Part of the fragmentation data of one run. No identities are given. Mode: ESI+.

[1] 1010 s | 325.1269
m/z (Th)  relative abundance
100.9506  17
102.9372  10
109.0431  100
116.0484  11
138.8747  9
141.0594  16
158.9275  7
182.0552  17
202.9083  15
210.1263  8
227.0746  9
228.0853  7
233.0739  8
234.0655  6
237.0527  13
241.0874  7
246.0735  26
247.0755  21

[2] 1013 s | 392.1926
m/z (Th)  relative abundance
100.0452  100
100.0973  9
110.1034  7
117.0400  18
131.0839  11
131.1189  6
162.9853  10
174.0938  39
174.1695  7
190.8531  5
216.8971  16
231.1425  17
232.8751  24
234.8636  8
234.9249  17
326.8575  5
333.1494  20
365.1450  6

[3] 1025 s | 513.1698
m/z (Th)  relative abundance
100.0512  100
103.0514  22
140.0653  28
147.1774  7
153.1126  15
164.1061  7
241.1027  16
258.8501  11
264.2274  7
329.1221  39
329.1787  12
341.3382  9
425.9219  10
436.2936  31
450.4953  21
477.4193  8
497.1916  12
505.5531  7

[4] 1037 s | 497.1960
m/z (Th)  relative abundance
100.0939  8
161.0894  7
196.1173  11
201.0598  18
307.1014  5
332.7346  4
334.1367  55
334.9800  5
335.1277  8
335.3459  8
335.8207  9
336.9857  100
337.0857  21
337.1932  29
337.3073  4
402.1168  7
407.0677  17

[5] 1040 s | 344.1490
m/z (Th)  relative abundance
136.0499  76
142.0499  23
166.0971  100
167.1019  23
185.0826  27
199.0625  26
201.0763  35
215.0539  32
217.1078  23
226.0890  31
227.1030  37
229.0682  34
230.0771  28
233.0996  25
242.0776  30
259.1198  48
299.1116  70
300.1082  32

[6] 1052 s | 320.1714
m/z (Th)  relative abundance
100.0454  95
128.9472  19
130.8914  37
132.9205  13
140.9133  35
157.8652  5
166.9456  8
168.9063  23
174.1302  5
196.9286  6
202.9034  100
216.8527  36
216.9520  8
226.0133  5
242.8970  6
304.0386  6

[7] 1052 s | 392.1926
m/z (Th)  relative abundance
100.0487  35
100.1390  4
101.0523  4
149.0355  18
188.9157  9
192.8582  19
204.1409  7
207.8757  8
282.9529  8
287.8372  6
315.1913  100
315.3227  6
323.0945  9

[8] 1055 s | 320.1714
m/z (Th)  relative abundance
100.0461  100
101.0611  9
122.9512  4
125.0559  28
144.9137  11
171.0297  8
184.8997  9
202.9082  29
216.8698  10
220.0870  5
221.0173  9

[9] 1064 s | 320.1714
m/z (Th)  relative abundance
100.0477  100
100.1203  4
101.0455  20
114.9508  20
118.9237  25
125.0604  32
126.8738  5
130.9790  23
145.1069  7
159.8982  18
184.8856  16
190.0783  8
193.0607  10
202.9071  62
209.9718  4
248.1524  8
256.8248  23
274.8356  7

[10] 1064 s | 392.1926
m/z (Th)  relative abundance
100.0256  9
100.0476  100
100.8755  19
101.0478  84
139.0038  15
140.9805  17
145.0294  50
145.0648  19
151.8411  14
204.0656  20
206.8171  39
211.1044  16
231.0087  16
232.8575  21
233.9936  20
274.8376  36
292.8418  20
336.2250  16

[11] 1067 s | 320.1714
m/z (Th)  relative abundance
100.0465  100
103.9607  6
109.0992  10
112.8953  20
118.0764  11
121.0651  6
125.0571  9
140.9140  6
142.9096  7
144.9097  13
184.9049  13
198.8819  5
220.9219  9
256.8252  5

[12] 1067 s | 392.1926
m/z (Th)  relative abundance
100.0479  100
118.9145  8
121.1101  5
130.0824  8
166.0820  5
182.9448  30
216.8957  7
230.8788  8
236.0026  14
236.0546  5
239.0545  18
253.0865  9
273.7927  5
291.7971  12
305.3747  5
307.0451  5
319.1725  15
376.1791  17

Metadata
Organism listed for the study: Homo sapiens
Mass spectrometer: 6530 QTOF
Title: sildenafil human invitro metabolites as time
MassIVE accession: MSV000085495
